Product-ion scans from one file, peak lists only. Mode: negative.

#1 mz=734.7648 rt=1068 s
78.9590 (148), 90.9306 (136), 96.9697 (999), 176.9361 (253), 194.9472 (226), 201.8325 (127), 216.9286 (154), 569.3522 (169)

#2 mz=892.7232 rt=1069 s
76.9877 (150), 96.9696 (703), 127.1677 (201), 198.9188 (165), 216.9287 (214), 395.9178 (176), 482.7979 (201), 526.7452 (322), 544.7584 (677), 580.7836 (195), 598.7857 (999), 636.7540 (225)

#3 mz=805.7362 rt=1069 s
57.3059 (132), 96.9699 (999), 97.3646 (165), 163.3663 (150), 265.7435 (139), 435.3333 (172)

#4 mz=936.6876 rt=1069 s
78.9590 (498), 96.9697 (628), 216.9311 (524), 250.9572 (605), 430.3238 (493), 588.7267 (710), 594.4976 (526), 650.6678 (585), 668.6888 (999), 704.7077 (927)

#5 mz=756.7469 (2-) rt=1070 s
118.2733 (192), 198.9183 (999), 216.9291 (700), 488.9913 (267), 722.6323 (219), 725.5396 (221), 932.2938 (227), 1498.0244 (270)

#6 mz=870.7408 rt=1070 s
96.9697 (999), 104.0631 (482), 139.0946 (550), 184.1574 (506), 194.9464 (665), 209.9724 (468), 333.0011 (622), 442.8076 (890), 478.8282 (758), 576.8096 (975)

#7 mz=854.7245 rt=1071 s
78.9585 (116), 96.9699 (999), 116.1010 (123), 129.0297 (172), 176.9365 (202), 216.9281 (278), 297.9551 (127), 358.8346 (163), 717.0663 (154), 757.3409 (146)

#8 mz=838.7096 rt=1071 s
60.5345 (739), 62.7404 (778), 63.0926 (811), 64.6389 (714), 80.1447 (743), 94.6403 (713), 101.2957 (796), 122.7992 (825), 156.0551 (848), 193.4751 (999), 768.0226 (991)

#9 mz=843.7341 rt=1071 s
86.0297 (136), 96.9695 (999), 176.9360 (200), 194.9461 (308), 198.9190 (200), 216.9294 (287), 273.8821 (161), 313.7595 (156), 542.3414 (184)

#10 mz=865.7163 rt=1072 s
75.9940 (161), 78.9589 (232), 91.0742 (157), 96.9696 (999), 103.9100 (170), 198.9186 (309), 216.9293 (221), 343.3357 (164)

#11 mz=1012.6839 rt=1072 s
78.9593 (441), 96.9695 (999), 333.7275 (504), 390.0853 (486), 566.7365 (760), 581.1955 (510), 584.7424 (624), 620.7728 (760), 660.0173 (570), 832.6213 (567), 912.6780 (564), 920.0297 (640)

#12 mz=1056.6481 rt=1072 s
78.9585 (999), 90.9320 (425), 96.9701 (476), 119.9402 (474), 130.0044 (453), 690.6783 (655), 744.7092 (628), 762.7145 (714), 957.6646 (693), 965.0779 (583)

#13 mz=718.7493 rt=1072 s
87.9045 (794), 285.7787 (685), 542.4516 (670), 548.7295 (999), 550.3927 (758), 658.6854 (767)

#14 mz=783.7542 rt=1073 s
78.9584 (132), 96.9696 (999), 176.9375 (197), 194.9465 (239), 216.9292 (154), 469.1929 (126), 604.8301 (138), 746.3911 (162), 769.2313 (151)

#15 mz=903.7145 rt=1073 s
96.9697 (999), 159.0551 (178), 173.2126 (147), 194.9480 (172), 198.9187 (200), 216.9277 (231), 325.2810 (164), 745.9917 (194)

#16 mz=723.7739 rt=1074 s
78.9590 (215), 96.9697 (999), 107.1001 (115), 124.9077 (82), 168.0075 (95), 176.9365 (493), 194.9469 (171), 198.9185 (96), 260.7270 (100), 297.6872 (93)

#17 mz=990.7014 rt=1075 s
73.9837 (504), 78.9589 (577), 96.9699 (999), 103.9397 (515), 111.0761 (522), 125.9576 (488), 194.9469 (950), 216.9295 (714), 235.2603 (561), 278.1705 (539), 293.7178 (535), 365.7201 (613), 544.7552 (829)

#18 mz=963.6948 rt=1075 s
78.9585 (185), 96.9698 (999), 176.9364 (220), 216.9292 (198), 293.1357 (155), 762.6263 (186)

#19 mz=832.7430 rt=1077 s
96.9698 (999), 176.9360 (358), 194.9469 (640), 216.9280 (207)

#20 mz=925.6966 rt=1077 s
78.9590 (153), 83.0534 (125), 95.9356 (134), 96.9697 (999), 101.9261 (139), 149.0925 (142), 198.9180 (272), 216.9296 (605), 257.8689 (160), 323.7120 (153), 457.9881 (168), 477.5710 (178), 542.8011 (156), 554.3596 (176)

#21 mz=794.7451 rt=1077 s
62.9946 (118), 69.9158 (117), 78.9589 (308), 96.9697 (999), 176.9362 (167), 192.9238 (127), 194.9461 (197), 198.9177 (274), 216.9288 (292), 442.8099 (218), 459.5306 (127), 464.7834 (261), 526.7459 (869), 544.7554 (728), 562.7654 (216), 580.7747 (525), 610.7030 (129), 664.3271 (144)

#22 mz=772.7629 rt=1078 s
78.9587 (197), 96.9698 (962), 176.9362 (619), 194.9466 (774), 424.7940 (498), 442.8074 (999), 460.8184 (814), 478.8281 (740), 558.7892 (138), 696.9139 (178), 718.3739 (145)

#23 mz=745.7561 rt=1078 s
67.0493 (58), 73.0655 (64), 78.9588 (130), 96.9696 (999), 151.9611 (68), 176.9356 (101), 194.9467 (297), 198.9185 (318), 216.9293 (121), 300.8675 (94), 388.3951 (70), 448.8057 (70), 468.2473 (71), 697.5291 (83)

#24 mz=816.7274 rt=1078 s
69.0145 (90), 78.9589 (105), 96.9697 (999), 161.7952 (102), 180.8112 (111), 198.9186 (243), 216.9279 (409), 223.0373 (119), 245.0861 (120), 321.7466 (122), 421.8527 (119), 470.0225 (112), 566.7397 (205), 584.7518 (200), 602.7650 (135), 620.7739 (160)

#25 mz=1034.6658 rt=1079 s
78.8927 (198), 78.9588 (439), 96.9696 (999), 303.1597 (213), 305.3194 (238), 609.7499 (355), 686.6996 (332), 704.7095 (425), 820.0603 (343)

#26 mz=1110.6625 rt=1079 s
96.9697 (703), 113.1537 (421), 167.1218 (492), 718.7465 (999)

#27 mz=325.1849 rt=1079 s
59.9717 (18), 79.0532 (22), 89.9116 (20), 160.8720 (22), 172.9314 (25), 197.8347 (20), 325.1852 (999)

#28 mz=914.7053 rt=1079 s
78.9588 (377), 96.9696 (999), 149.0268 (103), 194.9473 (112), 198.9174 (230), 216.9295 (182), 273.7147 (105), 566.7411 (340), 584.7450 (222), 602.7656 (179), 700.7482 (132), 797.5208 (119)

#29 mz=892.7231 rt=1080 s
78.9589 (169), 96.9696 (999), 109.8796 (174), 159.0911 (151), 176.9368 (801), 194.9476 (640), 198.9187 (266), 201.1476 (187), 216.9287 (321), 346.7350 (159), 544.7533 (884), 562.7632 (359), 580.7781 (355), 598.7883 (661), 711.4695 (186), 843.7407 (177)

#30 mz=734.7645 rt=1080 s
58.9251 (68), 78.9589 (158), 96.9698 (999), 104.8849 (72), 176.9361 (374), 194.9471 (157), 198.9184 (315), 216.9298 (161), 284.0636 (75)

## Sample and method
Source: Homo sapiens
Instrument: Thermo Q Exactive Orbitrap
Study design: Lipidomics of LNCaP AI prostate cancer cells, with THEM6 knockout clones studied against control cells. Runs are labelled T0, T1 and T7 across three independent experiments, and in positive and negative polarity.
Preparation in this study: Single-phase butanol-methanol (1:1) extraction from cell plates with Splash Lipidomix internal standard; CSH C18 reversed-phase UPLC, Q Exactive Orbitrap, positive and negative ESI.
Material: LNCaP AI cells
Strain: LNCaP AI
Method: negative polarity, reversed-phase C18
Extract: butanol-methanol (1:1)
Title: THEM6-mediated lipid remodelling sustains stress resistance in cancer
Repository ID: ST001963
